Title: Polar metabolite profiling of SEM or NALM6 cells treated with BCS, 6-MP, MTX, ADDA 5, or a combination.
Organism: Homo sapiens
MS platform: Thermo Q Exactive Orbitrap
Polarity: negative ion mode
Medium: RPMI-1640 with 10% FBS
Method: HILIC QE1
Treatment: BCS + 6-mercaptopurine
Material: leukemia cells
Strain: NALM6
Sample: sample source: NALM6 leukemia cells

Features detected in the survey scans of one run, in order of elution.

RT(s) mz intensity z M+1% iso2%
702 182.010 3.2e6 - - -
702 105.019 3.2e6 - - -
702 363.018 2.3e6 1 12 4
702 174.017 1.4e6 - - -
702 110.025 1.2e6 - - -
702 270.992 1.2e6 1 11 7
702 136.040 1.2e6 - - -
702 153.990 1.1e6 - - -
702 335.017 8.8e5 - - -
702 89.024 8.3e5 - - -
702 481.978 7.9e5 1 9 1
702 163.025 7.6e5 - - -
702 76.988 7.5e5 - - -
702 109.041 7.1e5 - - -
702 255.233 6.7e5 1 17 -
702 137.036 6.4e5 - - -
702 179.056 6.4e5 - - -
702 458.903 6.1e5 - - -
702 360.058 5.6e5 1 13 -
702 197.003 5.3e5 - - -
702 382.064 5.1e5 - - -
702 86.025 5.1e5 - - -
702 168.013 4.8e5 - - -
702 133.014 4.7e5 - - -
702 382.965 4.7e5 1 13 13
702 83.025 4.4e5 - - -
702 134.047 4.3e5 - - -
702 153.031 4.3e5 - - -
702 108.004 4.2e5 - - -
704 94.981 3.4e6 - - -
704 99.009 1.0e6 - - -
704 117.019 6.6e5 - - -
704 96.970 6.3e5 - - -
704 166.015 6.2e5 - - -
704 80.965 5.3e5 - - -
705 245.972 6.6e5 - - -
707 136.994 6.1e6 - - -
707 306.986 5.4e6 1 12 12
707 108.992 4.7e6 - - -
707 125.007 3.9e6 - - -
707 169.992 3.7e6 1 10 7
707 135.986 3.4e6 - - -
707 139.994 3.4e6 - - -
707 138.020 3.0e6 1 6 -
707 110.991 2.8e6 1 11 9
707 138.986 2.8e6 1 5 -
707 115.004 2.2e6 - - -
707 154.997 2.2e6 - - -
707 319.031 1.9e6 1 13 -
707 270.992 1.9e6 - - -
707 257.982 1.7e6 - - -
707 122.991 1.7e6 - - -
707 458.904 1.6e6 1 12 43
707 337.042 1.5e6 1 13 -
707 335.017 1.5e6 1 26 -
707 198.986 1.5e6 - - -
707 151.994 1.4e6 - - -
707 156.996 1.3e6 - - -
707 335.063 1.2e6 1 20 -
707 152.989 1.2e6 - - -
707 229.977 1.1e6 - - -
707 481.021 1.1e6 1 18 -
707 185.987 1.1e6 - - -
707 172.025 1.1e6 - - -
707 168.984 1.1e6 - - -
707 126.986 1.1e6 - - -
707 382.966 1.0e6 - - -
707 122.025 9.7e5 - - -
707 154.994 9.4e5 - - -
707 366.971 9.2e5 - - -
707 360.058 8.8e5 - - -
707 170.010 8.8e5 - - -
707 125.024 8.0e5 - - -
707 330.047 7.2e5 - - -
707 219.969 7.2e5 - - -
707 126.020 6.7e5 - - -
707 390.068 6.5e5 - - -
707 107.000 6.5e5 - - -
707 548.992 6.5e5 1 34 -
707 169.014 6.3e5 - - -
707 167.989 5.6e5 - - -
707 124.999 5.5e5 - - -
707 259.985 5.1e5 - - -
707 517.998 5.0e5 - - -
707 305.083 5.0e5 - - -
707 421.064 4.9e5 - - -
707 381.048 4.6e5 - - -
707 426.938 4.6e5 - - -
707 161.036 4.6e5 - - -
707 400.976 4.5e5 - - -
707 248.974 4.5e5 - - -
707 410.961 4.4e5 - - -
707 138.002 4.3e5 - - -
708 116.983 1.7e6 - - -
708 111.009 1.2e6 - - -
708 216.015 9.6e5 - - -
710 304.079 3.5e6 - - -
710 286.069 1.1e6 1 9 -
710 364.991 7.6e5 - - -
710 461.058 4.6e5 - - -
